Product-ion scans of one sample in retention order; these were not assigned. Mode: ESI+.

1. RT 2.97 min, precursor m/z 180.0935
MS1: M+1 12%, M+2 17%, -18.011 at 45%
105.036|100.00
77.039|42.75
45.034|4.32
53.043|4.32
51.026|2.88
55.058|2.88
112.063|2.88
137.112|2.88
180.094|2.88

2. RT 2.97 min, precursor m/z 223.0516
149.030|100.00
77.040|75.00
70.033|50.00
105.036|50.00
120.082|50.00
121.034|50.00
67.984|25.00
98.964|25.00
162.929|25.00
165.022|25.00

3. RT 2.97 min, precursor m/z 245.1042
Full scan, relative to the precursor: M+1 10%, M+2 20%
102.040|100.00
113.038|65.62
70.067|39.48
85.013|39.48
116.076|31.57
156.054|23.68
86.098|15.78
110.068|15.78
142.032|15.78
45.034|7.89

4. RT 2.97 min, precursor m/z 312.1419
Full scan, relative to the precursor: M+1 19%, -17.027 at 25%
180.094|100.00
136.065|12.27
102.043|6.14
110.074|6.14
188.831|6.14
56.055|3.07
57.072|3.07
96.006|3.07
97.105|3.07
133.105|3.07

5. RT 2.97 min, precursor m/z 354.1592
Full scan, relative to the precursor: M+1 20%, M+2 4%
152.075|100.00
225.096|95.46
150.059|85.64
130.067|56.93
275.132|43.60
292.158|41.92
281.144|39.18
207.081|29.98
267.121|26.71
249.111|26.49

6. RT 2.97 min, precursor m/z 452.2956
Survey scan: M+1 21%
311.272|100.00
44.050|41.58
62.062|11.17
280.271|8.23
237.227|7.87
155.016|7.77
293.141|4.23
81.069|3.38
391.239|3.38
83.087|2.54

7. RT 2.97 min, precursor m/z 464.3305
311.267|100.00
280.275|26.42
44.050|8.81
69.994|8.81
137.139|8.81
155.032|8.81
171.873|8.81
173.021|8.81
187.099|8.81
216.024|8.81

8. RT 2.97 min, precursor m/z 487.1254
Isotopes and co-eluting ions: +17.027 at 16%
151.056|100.00
185.042|100.00
384.095|79.98
228.053|60.01
99.057|39.99
155.030|39.99
189.025|39.99
213.027|39.99
214.998|39.99
217.016|39.99

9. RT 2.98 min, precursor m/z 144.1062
70.066|100.00
55.055|39.99
72.084|39.99
42.967|20.00
45.034|20.00
57.056|20.00
98.065|20.00
109.982|20.00
41.938|17.14
46.054|17.14

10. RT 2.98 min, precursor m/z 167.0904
110.069|100.00
94.066|98.83
122.064|89.36
80.051|39.82
82.073|29.86
109.085|29.86
150.064|29.86
67.059|19.91
77.044|19.91
85.001|19.91

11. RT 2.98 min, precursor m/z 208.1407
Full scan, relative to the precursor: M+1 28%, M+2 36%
103.059|100.00
193.155|72.02
107.053|50.61
131.051|40.48
60.085|30.37
79.059|30.37
58.066|20.24
59.050|20.24
149.064|20.24
178.130|20.24

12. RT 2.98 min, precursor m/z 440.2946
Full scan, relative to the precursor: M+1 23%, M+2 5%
299.265|100.00
184.082|79.98
208.179|79.98
44.052|39.99
104.110|39.99
117.092|39.99
120.087|39.99
42.011|20.00
42.930|20.00
60.046|20.00

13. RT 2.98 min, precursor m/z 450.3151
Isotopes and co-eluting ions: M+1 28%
450.312|100.00
86.097|42.29
125.002|28.20
136.065|28.20
170.068|28.20
299.263|28.20
391.250|28.20
107.954|14.10
115.957|14.10
163.014|14.10

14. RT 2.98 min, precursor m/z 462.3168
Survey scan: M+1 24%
341.030|100.00
44.052|64.21
149.050|25.68
282.305|25.68
73.049|12.84
80.950|12.84
84.960|12.84
86.107|12.84
120.966|12.84
155.013|12.84

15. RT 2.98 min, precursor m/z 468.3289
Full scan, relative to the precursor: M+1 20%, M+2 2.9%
184.080|100.00
104.110|66.89
468.328|26.20
450.315|7.79
86.098|3.52
285.255|2.40

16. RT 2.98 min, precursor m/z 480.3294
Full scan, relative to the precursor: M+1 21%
339.307|100.00
44.050|49.76
184.080|23.35
104.110|19.12
468.328|18.82
62.060|13.54
450.318|6.74
308.306|6.35
265.264|4.03
216.067|3.71

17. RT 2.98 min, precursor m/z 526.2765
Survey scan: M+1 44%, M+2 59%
339.302|100.00
308.306|7.76
104.113|5.08
265.266|5.08
62.061|3.81
155.015|2.54
223.209|2.54
341.825|2.54
419.263|2.54
480.326|2.54

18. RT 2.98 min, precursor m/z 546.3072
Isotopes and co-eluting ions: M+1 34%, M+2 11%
546.314|100.00
262.056|67.53
104.113|34.16
86.098|21.66
110.078|10.83
182.089|10.83
184.082|10.83
285.257|10.83
429.177|10.83
455.891|10.83

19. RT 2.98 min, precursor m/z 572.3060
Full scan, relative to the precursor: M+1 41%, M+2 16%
362.093|100.00
572.300|96.88
136.071|43.75
546.301|43.75
303.031|29.17
344.087|29.17
382.988|29.17
52.993|14.59
71.886|14.59
104.103|14.59

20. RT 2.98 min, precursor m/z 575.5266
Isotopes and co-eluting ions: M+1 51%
575.525|100.00
97.105|7.48
109.104|7.48
265.269|7.48
83.089|5.61
111.117|5.61
121.108|5.61
135.117|5.61
237.231|5.61
79.057|3.74

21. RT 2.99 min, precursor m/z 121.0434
43.052|100.00
66.035|100.00
93.045|100.00
78.990|50.00
81.053|50.00
41.042|42.85
45.988|42.85
49.932|42.85
53.972|42.85
55.019|42.85

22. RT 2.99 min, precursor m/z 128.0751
68.050|100.00
69.033|100.00
70.067|100.00
85.079|100.00
86.060|100.00
95.061|100.00
41.039|50.00
43.032|50.00
44.034|50.00
46.065|50.00

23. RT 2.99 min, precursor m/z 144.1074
72.084|100.00
55.058|54.54
70.068|54.54
42.034|27.27
43.055|27.27
45.035|27.27
57.060|27.27
98.060|27.27
41.038|13.64
46.066|13.64

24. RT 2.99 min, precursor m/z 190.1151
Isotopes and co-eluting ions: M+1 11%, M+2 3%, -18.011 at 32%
72.082|100.00
55.054|13.20
45.035|6.84
144.107|2.50

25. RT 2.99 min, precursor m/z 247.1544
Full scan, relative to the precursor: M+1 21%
146.064|100.00
188.077|45.26
144.085|44.24
118.065|34.45
60.080|28.47
136.066|15.59
72.081|8.45
170.066|8.29
205.986|6.96
143.078|4.64

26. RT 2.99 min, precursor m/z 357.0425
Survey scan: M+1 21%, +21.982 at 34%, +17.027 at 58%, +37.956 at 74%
146.062|100.00
118.067|50.00
144.084|50.00
188.077|50.00
205.986|50.00
40.927|25.00
60.085|25.00
71.062|25.00
88.940|25.00
115.043|25.00

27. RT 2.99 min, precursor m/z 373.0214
136.069|100.00
197.993|79.98
137.073|60.01
52.042|20.00
132.846|20.00
146.993|20.00
158.051|20.00
167.077|20.00
191.029|20.00
195.861|20.00

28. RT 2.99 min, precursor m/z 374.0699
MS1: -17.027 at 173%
315.029|100.00
136.061|61.33
86.098|46.00
85.027|30.66
273.012|30.66
301.142|30.66
357.052|30.66
119.038|15.33
130.843|15.33
132.006|15.33

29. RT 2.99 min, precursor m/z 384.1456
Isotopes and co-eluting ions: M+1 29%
173.063|100.00
191.072|39.65
117.073|16.11
41.005|5.37
58.951|5.37
81.034|5.37
87.937|5.37
101.058|5.37
145.076|5.37
154.948|5.37

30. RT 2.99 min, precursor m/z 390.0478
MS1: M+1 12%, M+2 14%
136.064|100.00
117.073|29.17
173.064|29.17
205.988|29.17
213.960|29.17
317.150|29.17
331.011|29.17
64.003|14.59
73.034|14.59
75.990|14.59

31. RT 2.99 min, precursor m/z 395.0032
109.895|100.00
45.025|50.00
59.060|50.00
120.862|50.00
124.036|50.00
136.064|50.00
150.102|50.00
173.829|50.00
183.023|50.00
183.994|50.00

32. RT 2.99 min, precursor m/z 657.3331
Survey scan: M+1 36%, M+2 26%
596.226|100.00
45.051|50.00
59.060|50.00
85.969|50.00
104.117|50.00
124.036|50.00
129.162|50.00
130.981|50.00
139.004|50.00
147.088|50.00

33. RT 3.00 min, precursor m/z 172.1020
145.081|100.00
89.911|66.65
57.035|33.33
61.017|33.33
72.084|33.33
77.885|33.33
83.045|33.33
98.977|33.33
104.940|33.33
118.067|33.33

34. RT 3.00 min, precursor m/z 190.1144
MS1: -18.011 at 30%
72.082|100.00
55.055|11.80

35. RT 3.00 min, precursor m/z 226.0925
72.082|100.00
102.973|36.77
95.064|27.56
77.039|18.38
123.066|18.38
152.075|18.38
164.115|18.38
170.088|18.38
44.050|9.19
53.041|9.19

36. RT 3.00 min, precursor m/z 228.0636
56.964|100.00
98.978|100.00
145.925|66.65
43.006|33.33
97.069|33.33
119.090|33.33
123.088|33.33
124.011|33.33
126.026|33.33
127.006|33.33

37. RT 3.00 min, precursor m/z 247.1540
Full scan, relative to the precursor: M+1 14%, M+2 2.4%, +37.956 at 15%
146.064|100.00
188.079|34.94
118.068|32.10
60.083|28.86
144.085|18.51
170.064|8.56
136.066|6.57
143.078|3.66
117.070|2.94
142.073|2.94

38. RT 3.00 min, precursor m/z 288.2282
85.031|100.00
146.066|14.99
118.067|11.99
188.079|11.99
60.084|9.00
127.116|9.00
53.044|6.00
156.039|6.00
229.162|6.00
288.231|6.00

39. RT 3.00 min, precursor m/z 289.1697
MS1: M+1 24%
85.031|100.00
151.116|27.54
163.083|27.54
214.131|27.54
226.138|27.54
244.144|27.54
45.073|13.77
58.084|13.77
68.053|13.77
86.035|13.77

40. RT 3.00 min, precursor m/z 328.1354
138.058|100.00
95.087|66.65
97.066|66.65
98.988|66.65
120.083|66.65
180.075|66.65
236.135|66.65
254.153|66.65
293.222|66.65
60.047|33.33

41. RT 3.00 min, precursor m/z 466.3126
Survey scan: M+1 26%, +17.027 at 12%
325.296|100.00
44.051|53.96
184.080|46.36
104.107|27.73
155.018|13.87
185.080|13.87
256.979|13.87
358.930|13.87
431.096|13.87
448.306|13.87

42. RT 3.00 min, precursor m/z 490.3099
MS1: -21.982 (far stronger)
431.248|100.00
429.202|99.51
104.113|79.98
447.274|60.01
490.306|60.01
184.078|39.99
285.254|39.99
325.288|39.99
434.248|39.99
466.319|39.99

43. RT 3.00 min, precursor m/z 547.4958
547.493|100.00
67.056|16.44
83.088|16.44
121.103|16.44
123.122|16.44
135.115|16.44
265.259|16.44
431.237|16.44
487.153|16.44
69.070|8.22

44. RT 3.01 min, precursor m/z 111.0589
82.053|100.00
81.047|36.25
83.063|18.20
55.042|7.74
54.036|5.84
111.061|4.68
56.054|3.51
42.034|2.34
71.975|2.34

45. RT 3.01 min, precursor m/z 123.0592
80.052|100.00
42.035|75.20
78.033|27.54
53.040|19.59
123.058|18.29
41.027|12.21
82.055|6.85
54.038|3.43
81.050|3.43
94.066|3.43

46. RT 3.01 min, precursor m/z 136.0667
119.040|100.00
136.066|45.92
92.027|22.94
94.041|12.02
67.032|7.21
65.015|7.15
109.056|3.87
77.016|3.45
82.041|2.79

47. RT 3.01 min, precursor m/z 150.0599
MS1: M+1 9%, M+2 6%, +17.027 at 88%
94.069|100.00
98.978|79.98
65.039|60.01
67.055|60.01
70.066|60.01
45.035|39.99
77.042|39.99
122.067|39.99
41.043|20.00
54.990|20.00

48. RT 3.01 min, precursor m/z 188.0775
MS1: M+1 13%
118.070|100.00
72.084|26.00
78.039|26.00
91.060|26.00
143.077|26.00
144.089|26.00
146.061|26.00
146.918|26.00
160.061|26.00
167.079|26.00

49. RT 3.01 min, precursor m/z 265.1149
136.069|100.00
148.065|26.64
82.032|12.07
178.077|7.90
223.988|6.85
112.043|5.48
217.090|5.48
84.044|4.11
122.073|4.11
144.053|4.11

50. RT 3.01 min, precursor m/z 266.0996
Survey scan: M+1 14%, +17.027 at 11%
136.066|100.00
150.059|10.43
119.038|5.42
137.069|5.42
109.053|3.25
208.134|3.25
67.051|2.17
73.031|2.17
100.042|2.17
123.072|2.17

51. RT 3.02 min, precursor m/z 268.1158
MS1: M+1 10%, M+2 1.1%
136.066|100.00

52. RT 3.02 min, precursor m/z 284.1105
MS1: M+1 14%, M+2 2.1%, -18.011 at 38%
136.066|100.00
266.093|4.50
148.067|2.60
177.070|2.18

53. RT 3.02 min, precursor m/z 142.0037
62.009|100.00
44.057|39.99
45.061|20.00
65.926|20.00
77.042|20.00
81.050|20.00
85.944|20.00
111.923|20.00
40.925|17.14
43.023|17.14

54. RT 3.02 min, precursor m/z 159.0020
98.978|100.00
76.932|71.58
54.986|33.15
71.955|22.11
95.065|22.11
132.091|22.11
56.966|11.05
70.067|11.05
82.034|11.05
100.042|11.05

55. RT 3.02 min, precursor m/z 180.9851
98.978|100.00
54.987|8.59
71.953|5.41

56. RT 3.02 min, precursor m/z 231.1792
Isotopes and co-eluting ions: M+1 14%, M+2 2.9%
86.098|100.00
72.085|15.86
44.050|9.52
43.052|6.34
83.063|6.34
118.087|6.34
40.961|3.17
46.067|3.17
57.041|3.17
58.992|3.17

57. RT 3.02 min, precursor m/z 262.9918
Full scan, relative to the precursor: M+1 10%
104.997|100.00
86.097|66.64
100.025|66.64
130.071|66.64
232.090|66.64
59.065|33.32
84.082|33.32
98.975|33.32
115.022|33.32
131.998|33.32

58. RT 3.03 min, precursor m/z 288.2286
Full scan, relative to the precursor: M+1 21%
85.030|100.00
57.072|6.46
60.081|6.46
229.147|6.46
70.065|4.31
115.002|4.31
198.183|4.31
56.964|2.15
79.054|2.15
97.102|2.15

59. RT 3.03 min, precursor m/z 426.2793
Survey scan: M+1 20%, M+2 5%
285.254|100.00
44.051|34.74
71.086|10.45
109.103|10.45
254.258|10.45
256.977|10.45
62.061|6.96
95.090|6.96
155.018|6.96
61.937|3.48

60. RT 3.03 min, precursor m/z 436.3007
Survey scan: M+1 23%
285.256|100.00
44.056|25.00
52.919|25.00
59.063|25.00
60.082|25.00
98.890|25.00
112.903|25.00
122.008|25.00
148.928|25.00
154.146|25.00

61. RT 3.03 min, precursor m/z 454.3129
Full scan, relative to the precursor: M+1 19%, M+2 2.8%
313.285|100.00
44.051|50.98
62.061|10.54
282.290|8.93
155.014|8.45
216.069|6.84
393.259|3.74
239.244|3.44
104.108|2.08
109.103|2.08

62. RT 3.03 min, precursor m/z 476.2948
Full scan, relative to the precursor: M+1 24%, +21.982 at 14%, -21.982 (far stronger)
313.285|100.00
433.247|67.72
415.235|13.77
476.293|10.33
99.045|6.88
146.001|6.88
282.299|6.88
62.061|3.44
89.060|3.44
112.137|3.44

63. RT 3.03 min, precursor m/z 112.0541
95.028|100.00
112.054|32.62
67.031|26.10
68.017|26.10
69.046|19.57
82.051|13.05
83.062|13.05
84.069|13.05
94.040|13.05
40.017|6.52

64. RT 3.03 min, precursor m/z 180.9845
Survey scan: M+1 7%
98.978|100.00
54.986|8.07
71.951|4.11

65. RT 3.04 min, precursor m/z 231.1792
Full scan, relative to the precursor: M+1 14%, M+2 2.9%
86.098|100.00
72.084|29.30
44.050|4.45
55.059|4.45
69.076|4.45
50.044|2.22
65.039|2.22
74.936|2.22
98.980|2.22
130.060|2.22

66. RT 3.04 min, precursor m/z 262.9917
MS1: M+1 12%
232.086|100.00
98.975|75.03
104.995|75.03
199.110|75.03
185.955|50.00
102.997|25.00
115.023|25.00
121.085|25.00
128.925|25.00
130.039|25.00

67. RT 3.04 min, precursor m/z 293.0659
98.984|100.00
182.996|75.00
110.984|50.00
210.878|50.00
263.094|50.00
56.966|25.00
97.871|25.00
99.910|25.00
115.025|25.00
119.049|25.00

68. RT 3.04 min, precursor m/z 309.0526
59.062|100.00
42.033|17.32
120.086|17.32
122.070|17.32
136.069|17.32
180.949|17.32
183.004|17.32
57.032|8.66
66.023|8.66
76.035|8.66

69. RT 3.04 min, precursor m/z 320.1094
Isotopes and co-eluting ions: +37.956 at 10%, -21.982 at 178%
174.044|100.00
188.059|42.94
175.013|17.18
67.976|8.59
96.087|8.59
113.101|8.59
132.924|8.59
147.055|8.59
158.060|8.59
165.955|8.59

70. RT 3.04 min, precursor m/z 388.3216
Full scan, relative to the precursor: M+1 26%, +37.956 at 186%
129.057|100.00
85.031|39.77
101.060|39.77
111.043|39.77
57.071|15.91
71.084|15.91
145.050|15.91
287.061|15.91
83.047|7.95
87.033|7.95

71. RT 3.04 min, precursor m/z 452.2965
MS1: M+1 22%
311.269|100.00
44.050|43.63
237.229|6.99
62.060|6.36
280.277|6.09
155.014|2.36

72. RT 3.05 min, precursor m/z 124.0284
42.037|100.00
82.999|31.88
111.010|31.88
101.010|15.94
53.017|7.97
76.015|7.97
79.042|7.97
81.057|7.97
96.067|7.97
102.092|7.97

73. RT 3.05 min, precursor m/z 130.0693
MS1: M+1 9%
77.040|100.00
130.068|80.22
103.060|40.38
70.068|24.93
128.052|11.59
51.023|7.73
53.040|7.73
56.052|7.73
57.070|7.73
84.069|7.73

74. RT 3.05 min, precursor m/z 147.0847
98.977|100.00
84.046|47.85
64.929|35.89
54.987|23.93
56.054|23.93
71.954|23.93
87.049|23.93
91.055|23.93
119.060|23.93
120.046|23.93

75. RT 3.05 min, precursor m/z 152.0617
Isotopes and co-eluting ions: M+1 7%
135.035|100.00
107.049|60.01
79.058|39.99
80.052|39.99
94.953|39.99
110.037|39.99
40.990|20.00
43.022|20.00
59.044|20.00
61.074|20.00

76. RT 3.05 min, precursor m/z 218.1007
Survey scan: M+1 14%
145.081|100.00
118.068|12.08
147.061|11.46
157.079|6.37
98.978|2.67
146.068|2.67
173.076|2.67

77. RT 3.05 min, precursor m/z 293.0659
98.978|100.00
158.999|40.77
183.002|30.59
63.016|20.39
136.061|20.39
145.079|20.39
71.953|10.19
110.972|10.19
118.884|10.19
123.071|10.19

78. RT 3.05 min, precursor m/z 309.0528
59.063|100.00
183.010|24.90
42.035|16.60
136.066|16.60
166.890|16.60
227.014|16.60
50.926|8.30
65.082|8.30
82.117|8.30
88.089|8.30

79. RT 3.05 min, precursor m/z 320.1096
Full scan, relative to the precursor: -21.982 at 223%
188.059|100.00
174.040|32.96
320.108|13.18
56.900|6.59
66.050|6.59
97.902|6.59
98.981|6.59
99.875|6.59
112.890|6.59
129.115|6.59

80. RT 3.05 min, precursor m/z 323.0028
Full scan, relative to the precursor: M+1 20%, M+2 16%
240.997|100.00
98.975|67.29
73.076|24.23
104.992|16.15
188.061|16.15
305.197|16.15
63.966|8.07
129.887|8.07
132.886|8.07
170.807|8.07

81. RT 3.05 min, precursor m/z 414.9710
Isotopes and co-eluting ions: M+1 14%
256.973|100.00
199.189|26.93
340.381|26.93
70.072|13.46
78.059|13.46
86.088|13.46
90.115|13.46
98.994|13.46
126.852|13.46
136.066|13.46

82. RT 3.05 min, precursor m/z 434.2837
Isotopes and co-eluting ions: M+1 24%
43.939|100.00
59.910|100.00
64.043|100.00
73.076|100.00
93.954|100.00
105.102|100.00
111.856|100.00
121.973|100.00
144.124|100.00
150.118|100.00

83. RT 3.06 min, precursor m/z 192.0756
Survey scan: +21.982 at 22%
56.050|100.00
61.011|82.03
98.063|69.29
104.054|35.06
133.034|22.74
144.070|22.28
102.060|20.69
74.024|13.46
87.025|10.41
68.053|9.48

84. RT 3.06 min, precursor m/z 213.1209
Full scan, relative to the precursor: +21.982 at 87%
197.100|100.00
56.050|79.98
98.065|79.98
196.091|79.98
211.105|79.98
83.065|39.99
102.057|39.99
104.060|39.99
110.063|39.99
133.034|39.99

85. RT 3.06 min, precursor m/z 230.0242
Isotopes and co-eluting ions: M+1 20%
43.051|100.00
59.060|100.00
62.972|100.00
84.086|100.00
89.903|100.00
97.999|100.00
124.013|100.00
131.044|100.00
144.060|100.00
156.069|100.00

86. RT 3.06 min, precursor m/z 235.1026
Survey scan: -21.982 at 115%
136.066|100.00
112.048|66.65
156.077|66.65
190.164|66.65
82.028|33.33
98.980|33.33
101.063|33.33
111.045|33.33
121.127|33.33
124.010|33.33

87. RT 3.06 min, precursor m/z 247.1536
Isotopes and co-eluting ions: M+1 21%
146.064|100.00
98.975|64.40
136.061|41.75
188.077|24.91
118.071|19.93
60.084|14.94
144.087|14.94
71.953|9.97
84.046|9.97
104.995|9.97

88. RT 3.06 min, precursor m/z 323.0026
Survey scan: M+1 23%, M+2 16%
98.977|100.00
240.997|88.53
73.076|24.51
152.059|24.51
104.992|16.35
136.069|16.35
166.078|16.35
256.973|16.35
259.004|16.35
288.186|16.35

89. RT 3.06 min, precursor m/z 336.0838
98.978|100.00
108.975|100.00
110.087|100.00
120.077|100.00
124.928|100.00
135.117|100.00
138.991|100.00
146.068|100.00
148.879|100.00
155.975|100.00

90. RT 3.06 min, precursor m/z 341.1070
214.957|100.00
114.041|50.00
124.079|50.00
172.954|50.00
192.055|50.00
229.054|50.00
241.993|50.00
243.127|50.00
264.077|50.00
41.068|25.00

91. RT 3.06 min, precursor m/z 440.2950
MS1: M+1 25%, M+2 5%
256.971|100.00
104.110|60.01
184.078|60.01
299.267|60.01
44.051|39.99
78.878|20.00
106.890|20.00
145.079|20.00
186.020|20.00
190.050|20.00

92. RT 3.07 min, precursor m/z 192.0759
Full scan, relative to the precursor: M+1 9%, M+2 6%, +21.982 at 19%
98.063|100.00
61.012|99.71
56.050|73.10
104.056|52.20
133.037|25.49
68.053|19.26
74.026|13.70
87.029|12.83
144.069|10.57
102.058|10.39

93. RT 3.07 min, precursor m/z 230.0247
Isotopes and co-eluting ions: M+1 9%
104.058|100.00
61.014|88.62
124.011|88.62
56.050|70.90
98.063|70.90
44.979|35.45
68.056|35.45
74.029|35.45
96.999|35.45
102.054|35.45

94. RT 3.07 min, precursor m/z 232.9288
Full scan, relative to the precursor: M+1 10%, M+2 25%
98.977|100.00
72.083|39.99
84.051|39.99
123.060|39.99
70.924|20.00
73.086|20.00
76.030|20.00
86.006|20.00
110.099|20.00
113.002|20.00

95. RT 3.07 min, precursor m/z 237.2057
125.078|100.00
108.045|56.40
46.066|42.29
80.051|28.20
56.050|14.10
79.043|14.10
98.975|14.10
107.065|14.10
116.076|14.10
135.061|14.10

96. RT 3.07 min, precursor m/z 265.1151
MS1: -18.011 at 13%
136.066|100.00
178.076|6.55
82.028|6.12
223.982|5.83
148.067|3.19
112.042|2.55
122.074|2.55

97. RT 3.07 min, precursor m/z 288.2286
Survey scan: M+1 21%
85.031|100.00
136.069|20.31
144.106|12.19
46.067|8.12
109.104|8.12
124.011|8.12
177.070|8.12
178.079|8.12
56.048|4.06
57.017|4.06

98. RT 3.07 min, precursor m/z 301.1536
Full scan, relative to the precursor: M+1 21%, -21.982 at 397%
214.959|100.00
218.958|100.00
49.022|50.00
73.103|50.00
84.060|50.00
85.035|50.00
98.980|50.00
118.891|50.00
136.066|50.00
157.883|50.00

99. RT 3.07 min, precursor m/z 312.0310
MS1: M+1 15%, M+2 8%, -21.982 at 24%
124.010|100.00
186.032|85.64
136.066|27.66
180.092|16.60
230.025|16.60
137.050|11.07
138.029|11.07
142.022|11.07
160.018|11.07
168.966|11.07

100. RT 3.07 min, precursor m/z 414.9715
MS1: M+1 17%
256.975|100.00
98.978|24.10
86.101|16.06
136.069|16.06
265.809|16.06
283.891|16.06
313.988|16.06
55.981|8.03
72.084|8.03
111.053|8.03

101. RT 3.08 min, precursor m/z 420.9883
186.034|100.00
333.106|40.92
180.985|27.27
230.033|27.27
256.975|27.27
289.074|27.27
338.985|27.27
66.997|13.64
76.937|13.64
104.041|13.64

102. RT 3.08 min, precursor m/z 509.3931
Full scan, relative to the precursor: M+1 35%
184.082|100.00
256.968|15.67
130.977|7.84
186.030|7.84
225.085|7.84
230.029|7.84
245.808|7.84
265.104|7.84
268.895|7.84
285.269|7.84

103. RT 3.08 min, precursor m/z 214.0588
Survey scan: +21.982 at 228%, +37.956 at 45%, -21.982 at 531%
113.009|100.00
123.091|100.00
126.064|100.00
134.078|100.00
155.105|100.00
181.081|100.00
196.056|100.00
198.100|100.00
87.113|85.69
89.997|85.69

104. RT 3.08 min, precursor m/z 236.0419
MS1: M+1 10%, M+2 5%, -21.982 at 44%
40.040|100.00
43.022|100.00
177.145|100.00
217.034|100.00
44.049|50.00
74.931|50.00
92.973|50.00
98.977|50.00
100.056|50.00
110.948|50.00

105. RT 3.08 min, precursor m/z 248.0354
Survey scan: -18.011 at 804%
98.977|100.00
137.069|23.73
184.996|23.73
205.174|23.73
69.035|11.87
73.966|11.87
75.975|11.87
103.037|11.87
136.071|11.87
144.065|11.87

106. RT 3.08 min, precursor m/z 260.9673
98.978|100.00
158.035|36.01
235.792|24.00
56.962|12.00
69.929|12.00
76.048|12.00
99.983|12.00
101.013|12.00
102.973|12.00
113.035|12.00

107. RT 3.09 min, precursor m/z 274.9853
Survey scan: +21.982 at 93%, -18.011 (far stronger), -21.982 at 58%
98.978|100.00
148.904|66.65
152.035|66.65
166.025|66.65
70.067|33.33
102.969|33.33
107.009|33.33
129.062|33.33
132.979|33.33
140.125|33.33

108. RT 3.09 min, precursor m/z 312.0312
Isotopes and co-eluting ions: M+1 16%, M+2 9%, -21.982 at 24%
124.011|100.00
186.036|86.04
136.063|16.64
142.021|16.64
252.009|12.48
82.985|8.32
97.994|8.32
138.030|8.32
138.976|8.32
141.013|8.32

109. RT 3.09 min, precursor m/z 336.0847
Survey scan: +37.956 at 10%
124.014|100.00
89.057|50.00
96.134|50.00
100.975|50.00
102.064|50.00
116.851|50.00
157.051|50.00
230.857|50.00
235.906|50.00
252.009|50.00

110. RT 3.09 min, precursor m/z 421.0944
186.036|100.00
256.977|100.00
104.992|79.98
274.988|60.01
338.983|60.01
421.098|60.01
124.013|39.99
230.027|39.99
341.279|39.99
376.284|39.99

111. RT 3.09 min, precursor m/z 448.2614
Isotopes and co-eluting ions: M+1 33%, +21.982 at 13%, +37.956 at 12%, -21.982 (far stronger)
405.218|100.00
285.249|56.74
85.101|37.84
146.005|37.84
171.989|37.84
51.968|18.92
66.098|18.92
104.997|18.92
120.969|18.92
134.064|18.92

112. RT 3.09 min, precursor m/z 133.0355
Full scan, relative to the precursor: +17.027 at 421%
71.953|100.00
74.936|100.00
54.988|50.00
56.964|50.00
98.981|50.00
41.992|42.85
43.925|42.85
44.053|42.85
52.983|42.85
57.942|42.85

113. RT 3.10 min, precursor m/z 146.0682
87.045|100.00
43.019|75.00
118.068|75.00
119.071|75.00
61.012|50.00
42.045|25.00
56.052|25.00
68.060|25.00
84.078|25.00
91.058|25.00

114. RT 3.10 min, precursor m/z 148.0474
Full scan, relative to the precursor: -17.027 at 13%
58.997|100.00
44.050|52.29
85.013|29.69
86.994|10.81
57.989|5.25
76.025|4.75
42.034|3.80
61.013|3.80
131.017|3.80
44.981|2.85

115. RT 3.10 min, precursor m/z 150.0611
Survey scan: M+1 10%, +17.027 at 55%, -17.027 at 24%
94.066|100.00
60.993|54.69
67.056|43.75
56.052|32.81
65.038|32.81
70.066|32.81
44.050|21.88
53.041|21.88
57.988|21.88
58.995|21.88

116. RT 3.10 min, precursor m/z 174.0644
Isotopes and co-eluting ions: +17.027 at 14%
130.066|100.00
157.079|14.54
56.050|4.83
56.965|4.83
61.015|4.83
74.931|4.83
77.043|4.83
104.057|4.83
156.069|4.83
43.008|2.41

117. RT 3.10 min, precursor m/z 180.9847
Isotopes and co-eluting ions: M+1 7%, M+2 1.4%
98.978|100.00
54.986|7.41
71.954|5.70

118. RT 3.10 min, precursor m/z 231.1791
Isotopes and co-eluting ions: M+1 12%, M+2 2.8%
72.081|100.00
55.058|10.57
86.098|10.57
44.053|2.11
74.933|2.11
84.044|2.11
92.087|2.11
92.944|2.11
98.978|2.11
112.024|2.11

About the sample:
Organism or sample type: Homo sapiens
MS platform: ABI Sciex 6600 TripleTOF
Preparation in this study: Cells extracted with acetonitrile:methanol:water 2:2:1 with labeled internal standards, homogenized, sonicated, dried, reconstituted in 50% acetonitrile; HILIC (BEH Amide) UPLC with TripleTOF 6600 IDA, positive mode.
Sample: strain: MCF-7; genotype: YEATS8 knockdown; material: breast cancer cells; sample source: MCF-7 cell; chromatography: Reversed phase; ACQUITY UPLC BEH Amide (100 x 2.1mm,1.7um)
Data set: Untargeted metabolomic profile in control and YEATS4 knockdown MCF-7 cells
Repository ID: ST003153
